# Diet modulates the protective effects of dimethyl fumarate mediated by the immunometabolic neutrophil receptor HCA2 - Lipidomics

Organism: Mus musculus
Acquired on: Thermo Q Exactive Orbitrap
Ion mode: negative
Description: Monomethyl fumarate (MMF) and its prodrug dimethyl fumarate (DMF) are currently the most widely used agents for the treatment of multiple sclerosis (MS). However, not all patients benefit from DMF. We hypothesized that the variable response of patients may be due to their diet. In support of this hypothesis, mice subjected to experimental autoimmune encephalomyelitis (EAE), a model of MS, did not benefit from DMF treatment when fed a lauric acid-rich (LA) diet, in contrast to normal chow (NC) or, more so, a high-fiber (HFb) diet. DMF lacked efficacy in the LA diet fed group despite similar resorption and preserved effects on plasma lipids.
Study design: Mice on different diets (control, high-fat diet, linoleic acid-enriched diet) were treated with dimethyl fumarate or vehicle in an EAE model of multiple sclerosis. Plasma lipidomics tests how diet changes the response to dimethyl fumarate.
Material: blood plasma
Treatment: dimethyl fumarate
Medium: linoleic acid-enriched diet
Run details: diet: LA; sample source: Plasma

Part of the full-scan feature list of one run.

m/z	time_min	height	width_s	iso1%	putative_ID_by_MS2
1441.890	5.01	1.3e6	8	114
1089.573	5.01	1.3e6	11	58
465.304	5.06	1.4e8	10	30
953.598	5.06	6.9e6	10	59
1021.585	5.06	2.2e6	10	59
550.282	5.06	1.6e6	15	35
915.601	5.23	4.4e6	10	60
913.585	5.23	1.0e6	9	63
961.607	5.26	1.1e6	10	73
508.357	5.28	1.3e6	12	32
605.407	5.69	5.3e6	10	35	C35H57O8-
493.336	5.69	1.2e6	10	33
762.535	5.72	3.0e6	13	48
691.504	5.76	8.2e6	10	37	SM 30:1;O2, C35H71N2O6P [M+HCOO]-
631.482	5.76	5.5e6	13	36	C34H68N2O6P-
736.520	5.78	1.0e8	10	49
804.507	5.78	8.1e6	11	42
872.494	5.78	2.4e6	11	51
1496.028	5.78	1.5e6	10	97
940.482	5.78	1.4e6	11	69
1008.469	5.78	1.1e6	10	43
803.532	5.78	1.0e6	10	-
694.467	5.83	4.1e6	12	43	PC 26:0, C34H68NO8P [M+HCOO]-
634.446	5.83	1.5e6	12	42	C33H65NO8P-
1342.748	5.88	2.6e6	10	82
717.520	5.88	2.3e6	10	41
409.311	5.88	1.1e6	11	26
560.436	6.13	2.4e6	10	32
746.500	6.21	1.3e6	13	40
604.463	6.30	2.0e6	11	34
750.537	6.36	2.1e6	12	46
704.533	6.40	1.8e6	9	42	C38H75NO10 [M-H]-
555.463	6.50	1.0e6	15	38
829.488	6.52	1.0e6	9	47	PI 34:4, C43H75O13P [M-H]-
574.452	6.56	1.5e7	12	37
618.478	6.73	2.4e6	10	37
719.535	6.96	2.2e7	12	44
659.513	6.96	1.1e7	12	40
822.529	6.96	4.5e6	13	49	PC 36:6, C44H76NO8P [M+HCOO]-
787.522	6.96	2.2e6	12	58	C39H77N2NaO10P-
855.508	6.96	1.4e6	14	46
604.461	7.02	1.0e6	13	37
764.550	7.06	4.0e7	11	50
832.538	7.06	2.7e6	16	45
1370.778	7.09	1.8e7	13	72	C65H116N3O27-
722.498	7.09	1.3e7	16	43	PC 28:0, C36H72NO8P [M+HCOO]-
848.544	7.09	5.4e6	19	53	PC 38:7, C46H78NO8P [M+HCOO]-
898.560	7.09	4.9e6	13	61	C50H80NO8P [M+HCOO]-
662.477	7.09	4.1e6	16	36
1438.765	7.09	1.9e6	10	76
745.550	7.19	1.8e7	12	44	C40H78N2O8P-
748.513	7.19	7.9e6	18	40	PC 30:1, C38H74NO8P [M+HCOO]-
685.528	7.19	6.8e6	15	41	C38H74N2O6P-
688.492	7.19	1.9e6	18	39
813.538	7.19	1.8e6	15	-	C41H79N2NaO10P-
881.522	7.19	1.3e6	15	51	PI 38:6, C47H79O13P [M-H]-
798.529	7.29	1.5e7	17	48	PC 34:4, C42H76NO8P [M+HCOO]-
738.508	7.29	2.3e6	17	41	C41H73NO8P-
670.527	7.34	1.3e6	11	-	C38H72NO8-
716.533	7.34	1.1e6	11	-
866.516	7.34	1.1e6	14	58	C44H78NNaO12P-
874.561	7.41	1.1e7	14	54
588.467	7.41	9.7e6	14	37
652.456	7.41	1.4e6	14	38	LPC 24:0, C32H66NO7P [M+HCOO]-
942.548	7.41	1.1e6	14	50
824.545	7.47	1.5e7	20	51	C45H79NO10P-
764.525	7.47	1.7e6	20	44
892.532	7.47	1.1e6	20	52	C46H80NNaO12P-
774.529	7.51	3.3e7	15	46	PC 32:2, C40H76NO8P [M+HCOO]-
714.508	7.51	6.1e6	15	44
842.517	7.51	2.1e6	15	43	C42H78NNaO12P-
910.504	7.51	1.1e6	15	47
881.519	7.57	6.0e6	12	51
848.545	7.61	2.8e6	15	-
765.577	7.67	1.7e6	16	47
868.532	7.67	1.7e6	22	62	C44H80NNaO12P-
632.493	7.67	1.1e6	21	44
1271.747	7.67	1.0e6	16	58
800.545	7.72	2.8e7	25	50	PC 34:3, C42H78NO8P [M+HCOO]-
733.550	7.72	1.0e7	12	43
673.529	7.72	3.9e6	16	43
740.524	7.72	3.8e6	29	50	C41H76NO8P [M-H]-
850.561	7.76	3.5e7	16	53
807.503	7.76	3.8e6	16	45	PI 32:1, C41H77O13P [M-H]-
790.540	7.76	3.1e6	16	48
918.548	7.76	2.2e6	19	52	C48H82NNaO12P-
736.490	7.76	1.2e6	13	48	C41H72NO8P [M-H]-
986.536	7.76	1.0e6	16	51
732.564	7.83	8.3e6	13	-
778.569	7.83	3.9e6	13	42
763.561	7.89	3.0e6	17	44
857.519	7.93	8.7e7	13	51
925.507	7.93	5.0e6	13	51
993.494	7.93	1.6e6	13	58
602.483	7.93	1.6e6	13	34
1717.046	7.93	1.2e6	13	67
1639.079	7.98	1.5e6	12	105
826.561	8.04	5.1e7	19	50
883.535	8.04	3.5e7	13	52
766.540	8.04	5.6e6	13	48
894.548	8.04	2.9e6	17	48
951.522	8.04	2.0e6	17	57	C48H81NaO15P-
1608.120	8.04	1.1e6	13	95
1665.093	8.04	1.1e6	16	96
833.520	8.09	1.7e7	17	47	PI 34:2, C43H79O13P [M-H]-
900.577	8.09	3.8e6	23	52	PC 42:9, C50H82NO8P [M+HCOO]-
812.546	8.09	2.4e6	14	47
962.536	8.09	1.2e6	23	57
716.569	8.15	2.7e6	13	47
762.575	8.15	1.9e6	13	47
901.509	8.15	1.3e6	13	54
820.515	8.26	3.1e6	16	49
860.539	8.26	1.9e6	13	30
838.561	8.26	1.4e6	19	50
800.546	8.31	2.3e7	19	48	PC 34:3, C42H78NO8P [M+HCOO]-
788.546	8.31	6.1e6	15	46
740.525	8.31	3.3e6	15	42	C41H76NO8P [M-H]-
1173.762	8.31	2.0e6	12	80
868.533	8.31	1.6e6	12	51	C44H80NNaO12P-
784.551	8.31	1.1e6	16	49
728.525	8.31	1.0e6	15	34	C40H76NO8P [M-H]-
1175.777	8.36	7.8e6	15	74	C73H107O12-
846.529	8.36	1.0e6	19	54
814.561	8.41	2.8e6	31	-
986.536	8.41	1.1e6	24	51
850.561	8.45	2.5e8	18	53	PC 38:6, C46H80NO8P [M+HCOO]-
790.539	8.45	2.3e7	18	51	C45H78NO8P [M-H]-
1553.126	8.45	1.5e7	14	96
1656.121	8.45	1.2e7	14	104
918.548	8.45	5.9e6	18	53	C48H82NNaO12P-
2359.680	8.45	3.6e6	10	85
815.556	8.45	3.5e6	18	-
864.576	8.45	2.7e6	18	50	C47H82NO8P [M+HCOO]-
1621.114	8.45	2.7e6	14	95
1724.108	8.45	1.9e6	14	101
2463.677	8.45	1.8e6	10	-
2461.670	8.45	1.6e6	10	-
894.587	8.45	1.5e6	14	46
602.483	8.45	1.4e6	14	51
1606.104	8.45	1.2e6	17	115
996.490	8.45	1.1e6	18	50
1518.121	8.45	1.0e6	10	65
747.566	8.52	1.4e8	18	45
687.545	8.52	5.0e7	18	42
1450.132	8.52	4.8e6	14	88
714.553	8.52	3.0e6	14	49	C40H77NO9 [M-H]-
829.568	8.52	2.4e6	18	33
760.557	8.52	1.9e6	14	-
761.585	8.52	1.2e6	14	47
876.576	8.58	5.6e7	19	56	PC 40:7, C48H82NO8P [M+HCOO]-
750.529	8.58	2.7e7	19	45	PC 30:0, C38H76NO8P [M+HCOO]-
859.534	8.58	6.5e6	19	48	PI 36:3, C45H81O13P [M-H]-
690.508	8.58	6.2e6	19	41
816.556	8.58	4.9e6	21	47
884.538	8.58	3.2e6	15	78
1682.136	8.58	3.0e6	18	107
1579.143	8.58	2.1e6	18	96
1557.089	8.58	1.5e6	21	-
820.572	8.58	1.4e6	22	48
796.514	8.65	9.8e6	18	46
944.564	8.65	2.0e6	19	51	C50H84NNaO12P-
782.638	8.71	2.9e7	14	47
722.617	8.71	7.3e6	14	45
1398.810	8.71	4.2e6	14	73	C67H120N3O27-
753.542	8.71	3.5e6	14	49
850.628	8.71	1.2e6	24	52
909.550	8.71	1.2e6	14	60	PI 40:6, C49H83O13P [M-H]-
781.632	8.71	1.2e6	14	-
1582.096	8.71	1.2e6	22	101
776.545	8.76	1.4e8	17	47
716.524	8.76	2.5e7	13	43
822.530	8.76	9.1e6	13	47
1508.089	8.76	5.4e6	13	93
844.532	8.76	3.4e6	13	49
871.534	8.76	3.0e6	17	60	PI 37:4, C46H81O13P [M-H]-
1424.826	8.76	1.1e6	13	85
1558.105	8.82	1.2e7	14	97
1409.059	8.82	4.5e6	10	102
627.499	8.82	4.4e6	14	44
773.582	8.82	3.7e6	14	46	SM 36:2;O2, C41H81N2O6P [M+HCOO]-
673.505	8.82	1.7e6	14	-
1626.092	8.82	1.3e6	14	102
1534.103	8.82	1.2e6	14	-
713.560	8.82	1.0e6	17	-
826.561	8.87	5.5e8	18	50
766.539	8.87	6.1e7	18	48
1608.120	8.87	4.6e7	14	99
762.508	8.87	9.7e6	14	47	PE 38:6, C43H74NO8P [M-H]-
2389.671	8.87	7.5e6	21	128
894.548	8.87	6.6e6	18	49
840.575	8.87	5.2e6	18	52
1676.108	8.87	2.5e6	14	117
870.587	8.87	2.4e6	14	70
2339.657	8.87	2.3e6	14	143
2365.668	8.87	1.3e6	25	170
2457.653	8.87	1.1e6	14	128
740.547	8.94	3.5e7	15	43
1634.135	8.94	1.6e7	15	98
2415.686	8.94	3.3e6	11	126
772.514	8.94	2.2e6	15	52
